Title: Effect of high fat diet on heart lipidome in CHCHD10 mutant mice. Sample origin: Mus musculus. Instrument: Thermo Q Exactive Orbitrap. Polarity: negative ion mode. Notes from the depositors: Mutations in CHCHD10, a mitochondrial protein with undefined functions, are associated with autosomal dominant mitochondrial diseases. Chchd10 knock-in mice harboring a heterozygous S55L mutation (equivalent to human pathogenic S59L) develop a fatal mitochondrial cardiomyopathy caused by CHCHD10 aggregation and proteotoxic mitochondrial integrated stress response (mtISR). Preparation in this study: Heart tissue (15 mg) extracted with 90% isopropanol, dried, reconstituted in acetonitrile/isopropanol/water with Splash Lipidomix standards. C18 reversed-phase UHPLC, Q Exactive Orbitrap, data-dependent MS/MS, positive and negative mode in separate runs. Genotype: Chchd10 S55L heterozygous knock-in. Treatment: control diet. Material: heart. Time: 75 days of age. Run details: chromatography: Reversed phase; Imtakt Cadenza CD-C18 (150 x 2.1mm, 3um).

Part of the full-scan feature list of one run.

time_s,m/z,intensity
389,632.2860,5.2e4
389,620.3052,4.7e4
390,447.0921,3.2e5
390,615.2955,3.0e5
390,689.3008,2.1e5
390,637.2866,1.6e5
390,489.2769,1.5e5
390,1061.6523,1.4e5
390,1013.7292,1.1e5
390,626.2661,1.1e5
390,1009.6395,1.0e5
390,288.2919,9.0e4
390,684.2872,7.9e4
390,1480.0093,7.4e4
390,584.3580,7.3e4
390,664.4205,6.5e4
390,1129.6397,5.7e4
390,655.2511,5.4e4
390,653.2516,5.3e4
390,1123.6197,4.3e4
390,612.2005,4.3e4
390,1056.6548,4.2e4
392,583.3154,3.7e5
392,569.2975,3.1e5
392,401.0865,3.1e5
392,543.2964,2.6e5
392,605.2972,1.9e5
392,638.3053,1.7e5
392,1006.6862,1.7e5
392,552.3189,1.7e5
392,970.6766,1.5e5
392,1078.6415,1.3e5
392,329.0470,1.2e5
392,585.2624,1.2e5
392,483.3251,1.1e5
392,633.2681,1.1e5
392,611.2843,9.9e4
392,992.6590,8.3e4
392,1113.6207,8.2e4
392,587.2642,8.0e4
392,630.2621,7.8e4
392,1077.6284,6.6e4
392,610.2025,6.3e4
392,679.2721,5.5e4
392,506.2886,5.4e4
392,485.0563,5.3e4
392,690.2736,5.1e4
392,825.5459,4.5e4
392,1002.5946,4.4e4
393,986.6210,4.4e5
393,563.2722,3.0e5
393,614.2688,2.2e5
393,576.2714,1.2e5
393,608.2524,9.8e4
393,536.2532,9.2e4
393,705.2750,8.5e4
393,1054.6095,7.3e4
393,631.2607,6.5e4
393,650.9492,6.4e4
393,393.2412,6.3e4
393,1071.5981,6.2e4
393,504.3094,5.7e4
393,604.2398,5.3e4
393,833.3859,5.2e4
393,1051.6223,5.0e4
393,931.5801,4.8e4
393,963.6326,4.8e4
393,485.6141,4.8e4
393,281.2481,4.6e4
393,677.3647,4.2e4
394,592.3621,3.3e5
394,957.5943,1.4e5
394,598.2531,9.4e4
394,562.2552,8.3e4
394,979.5769,7.8e4
394,676.2387,6.2e4
394,690.0050,5.1e4
395,231.9316,2.3e5
395,1085.6655,1.6e5
395,464.3143,8.4e4
395,701.2480,6.6e4
395,299.9191,4.6e4
396,1107.6482,2.5e5
396,1100.6035,1.2e5
396,592.3249,1.1e5
396,699.2450,1.0e5
396,697.3568,9.2e4
396,682.2565,6.9e4
396,1175.6350,6.8e4
396,766.2286,6.6e4
397,684.2990,4.4e5
397,735.2959,3.8e5
397,1199.6486,2.1e5
397,683.2827,2.1e5
397,657.2797,1.9e5
397,729.2790,1.8e5
397,719.2795,1.7e5
397,1221.6301,1.4e5
397,752.2866,1.3e5
397,698.2393,1.1e5
